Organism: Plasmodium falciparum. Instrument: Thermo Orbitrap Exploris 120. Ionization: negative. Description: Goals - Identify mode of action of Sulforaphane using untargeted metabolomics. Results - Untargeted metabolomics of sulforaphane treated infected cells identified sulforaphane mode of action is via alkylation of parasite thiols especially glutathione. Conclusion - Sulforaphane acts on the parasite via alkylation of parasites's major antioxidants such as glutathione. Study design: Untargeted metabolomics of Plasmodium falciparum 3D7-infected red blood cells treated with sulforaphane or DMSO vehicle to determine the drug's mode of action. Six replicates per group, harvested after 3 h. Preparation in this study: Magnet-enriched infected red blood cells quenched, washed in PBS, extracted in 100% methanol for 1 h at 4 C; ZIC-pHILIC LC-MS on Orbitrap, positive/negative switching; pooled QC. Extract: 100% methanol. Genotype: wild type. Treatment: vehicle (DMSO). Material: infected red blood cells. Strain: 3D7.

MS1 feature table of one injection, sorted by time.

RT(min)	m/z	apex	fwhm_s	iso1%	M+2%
12.04	370.872	1.4e5	5	-	-
12.04	167.851	1.3e5	20	-	-
12.04	304.901	1.3e5	5	-	-
12.04	144.028	9.6e4	8	-	-
12.04	303.935	7.9e4	4	-	-
12.06	264.908	2.5e5	5	-	-
12.06	169.849	2.2e5	20	-	-
12.06	142.917	2.1e5	18	-	-
12.06	406.849	1.4e5	5	-	-
12.06	259.971	9.1e4	6	-	-
12.06	330.880	8.1e4	5	-	-
12.06	472.821	7.8e4	5	-	-
12.07	246.073	2.6e5	5	-	-
12.07	140.919	2.1e5	17	-	-
12.07	112.040	1.4e5	23	-	-
12.07	360.141	1.0e5	11	-	-
12.07	228.063	8.5e4	11	-	-
12.09	259.022	6.7e5	15	7	-
12.09	191.020	3.4e5	13	-	-
12.09	549.306	2.6e5	11	25	-
12.09	223.994	7.0e4	12	-	-
12.09	202.012	6.7e4	7	-	-
12.09	246.062	6.4e4	10	-	-
12.10	170.997	1.4e5	12	-	-
12.10	469.196	9.3e4	9	-	-
12.10	333.059	7.9e4	12	-	-
12.10	93.020	6.3e4	9	-	-
12.12	575.801	7.8e4	8	-	-
12.14	375.161	5.8e5	7	14	-
12.14	356.999	2.2e5	7	-	-
12.14	222.765	1.2e5	17	-	-
12.14	224.763	8.9e4	11	-	-
12.14	713.761	7.8e4	5	-	-
12.15	389.177	4.2e5	6	16	-
12.15	197.895	2.9e5	9	-	-
12.15	366.045	2.3e5	11	-	-
12.15	403.192	1.6e5	7	-	-
12.15	390.900	1.5e5	6	-	-
12.15	178.884	1.4e5	9	-	-
12.15	581.830	1.4e5	7	-	-
12.15	893.699	8.1e4	6	-	-
12.15	882.707	7.1e4	6	-	-
12.15	1028.693	6.6e4	5	-	-
12.17	630.818	6.2e5	7	-	-
12.17	750.777	5.0e5	7	-	-
12.17	772.759	4.8e5	8	-	-
12.17	641.809	3.1e5	7	-	-
12.17	761.768	2.5e5	6	-	-
12.17	810.757	1.9e5	6	-	-
12.17	832.738	1.9e5	7	-	-
12.17	739.787	1.8e5	5	-	-
12.17	679.806	1.5e5	5	-	-
12.17	505.835	1.5e5	10	-	-
12.17	859.745	1.4e5	5	-	-
12.17	788.775	1.3e5	5	-	-
12.17	158.925	1.1e5	7	-	-
12.17	334.880	9.2e4	6	-	-
12.17	953.678	9.1e4	6	-	-
12.17	608.836	7.6e4	5	-	-
12.17	826.773	7.6e4	5	-	-
12.17	833.720	7.5e4	7	-	-
12.17	844.711	7.4e4	5	-	-
12.17	964.670	7.4e4	5	-	-
12.17	653.782	7.3e4	6	-	-
12.17	871.717	7.1e4	5	-	-
12.17	773.741	6.6e4	5	-	-
12.17	604.793	6.5e4	6	-	-
12.18	603.812	3.8e5	7	-	-
12.18	592.821	3.3e5	7	-	-
12.18	870.736	3.2e5	8	-	-
12.18	701.789	3.0e5	6	-	-
12.18	690.798	2.8e5	6	-	-
12.18	892.718	2.8e5	8	-	-
12.18	728.795	2.7e5	6	-	-
12.18	510.859	2.6e5	7	-	-
12.18	98.974	2.3e5	11	-	-
12.18	543.833	2.3e5	7	-	-
12.18	968.713	2.1e5	6	-	-
12.18	848.754	1.9e5	7	-	-
12.18	821.748	1.8e5	7	-	-
12.18	254.913	1.7e5	9	-	-
12.18	799.766	1.5e5	6	-	-
12.18	941.706	1.5e5	6	-	-
12.18	919.725	1.4e5	7	-	-
12.18	467.035	1.2e5	16	-	-
12.18	514.334	1.2e5	9	-	-
12.18	1001.686	1.2e5	6	-	-
12.18	908.733	9.8e4	5	-	-
12.18	957.722	9.0e4	5	-	-
12.18	387.010	8.3e4	6	-	-
12.18	946.732	8.0e4	5	-	-
12.18	942.687	7.7e4	5	-	-
12.18	236.903	7.7e4	7	-	-
12.18	388.027	6.5e4	16	-	-
12.20	794.741	4.4e5	9	-	-
12.20	614.803	3.7e5	9	-	-
12.20	505.989	3.5e5	13	17	-
12.20	663.791	3.4e5	7	-	-
12.20	625.794	3.1e5	9	-	-
12.20	712.780	2.9e5	8	-	-
12.20	723.771	2.6e5	7	-	-
12.20	783.750	2.2e5	8	-	-
12.20	990.695	2.1e5	7	-	-
12.20	734.762	1.8e5	9	-	-
12.20	930.716	1.7e5	7	-	-
12.20	1012.677	1.6e5	6	-	-
12.20	881.727	1.5e5	7	-	-
12.20	963.689	1.3e5	6	-	-
12.20	979.704	1.3e5	6	-	-
12.20	925.691	1.3e5	6	-	-
12.20	1023.668	9.3e4	5	-	-
12.20	296.895	9.3e4	10	-	-
12.20	565.012	8.1e4	10	-	-
12.20	897.742	8.0e4	5	-	-
12.20	868.041	7.6e4	5	-	-
12.20	795.723	7.3e4	8	-	-
12.20	931.697	6.9e4	5	76	-
12.20	724.752	6.8e4	6	-	-
12.20	168.991	6.6e4	5	-	-
12.21	289.033	3.8e5	11	-	-
12.21	565.814	3.8e5	9	-	-
12.21	174.947	3.7e5	14	-	-
12.21	685.773	2.9e5	6	-	-
12.21	346.125	2.5e5	12	-	-
12.21	914.700	2.3e5	7	-	-
12.21	952.697	1.5e5	6	-	-
12.21	974.680	1.4e5	7	-	-
12.21	903.708	1.3e5	6	-	-
12.21	1034.659	1.1e5	6	-	-
12.21	775.475	8.9e4	12	-	-
12.21	784.732	7.3e4	6	-	-
12.21	834.728	6.8e4	5	-	-
12.23	696.764	6.6e5	10	-	-
12.23	358.869	5.7e5	15	-	-
12.23	718.746	4.8e5	6	-	-
12.23	816.723	3.1e5	9	-	-
12.23	516.826	3.1e5	10	-	-
12.23	636.785	2.3e5	7	-	-
12.23	745.753	2.2e5	8	-	-
12.23	180.952	2.2e5	14	-	-
12.23	854.721	2.1e5	5	-	-
12.23	756.744	2.0e5	5	-	-
12.23	936.682	1.7e5	5	-	-
12.23	843.730	1.6e5	9	-	-
12.23	767.735	1.5e5	6	-	-
12.23	260.125	1.3e5	11	-	-
12.23	318.877	1.3e5	12	-	-
12.23	805.732	1.2e5	9	-	-
12.23	985.671	1.2e5	5	-	-
12.23	865.711	1.2e5	6	-	-
12.23	947.673	1.0e5	5	-	-
12.23	996.661	9.0e4	6	-	-
12.24	527.817	3.5e5	7	-	-
12.24	467.837	2.8e5	8	-	-
12.24	587.796	2.7e5	7	-	-
12.24	538.808	2.7e5	7	-	-
12.24	647.776	2.6e5	6	-	-
12.24	658.767	2.3e5	5	-	-
12.24	220.900	1.9e5	12	-	-
12.24	838.706	1.8e5	7	-	-
12.24	707.755	1.7e5	7	-	-
12.24	669.758	1.5e5	6	-	-
12.24	958.664	1.3e5	5	-	-
12.24	876.703	1.3e5	5	-	-
12.24	778.726	1.3e5	6	-	-
12.24	827.714	1.2e5	5	-	-
12.24	887.694	1.0e5	6	-	-
12.24	789.717	9.3e4	5	-	-
12.24	898.684	8.3e4	7	-	-
12.24	418.849	7.2e4	8	-	-
12.26	500.810	7.3e5	6	-	-
12.26	620.769	6.2e5	6	-	-
12.26	489.819	2.8e5	6	-	-
12.26	549.799	2.8e5	5	-	-
12.26	740.728	2.7e5	7	-	-
12.26	762.710	2.5e5	6	-	-
12.26	511.801	2.5e5	5	-	-
12.26	571.781	2.2e5	5	-	-
12.26	560.789	2.1e5	6	-	-
12.26	609.778	2.1e5	5	-	-
12.26	631.760	1.8e5	5	-	-
12.26	680.749	1.8e5	5	-	-
12.26	729.737	1.6e5	5	-	-
12.26	691.740	1.5e5	5	-	-
12.26	860.687	1.4e5	4	-	-
12.26	882.670	1.4e5	5	-	-
12.26	751.719	1.3e5	5	-	-
12.26	429.840	1.2e5	8	-	-
12.26	811.699	1.0e5	5	-	-
12.26	849.696	8.5e4	5	-	-
12.27	402.833	7.3e5	7	-	-
12.27	544.774	6.6e5	7	-	-
12.27	522.792	6.4e5	6	-	-
12.27	380.851	5.0e5	8	-	-
12.27	642.751	4.2e5	6	-	-
12.27	664.733	3.2e5	5	-	-
12.27	451.822	2.7e5	5	-	-
12.27	462.813	2.6e5	5	-	-
12.27	533.783	2.3e5	5	-	-
12.27	582.772	2.1e5	5	-	-
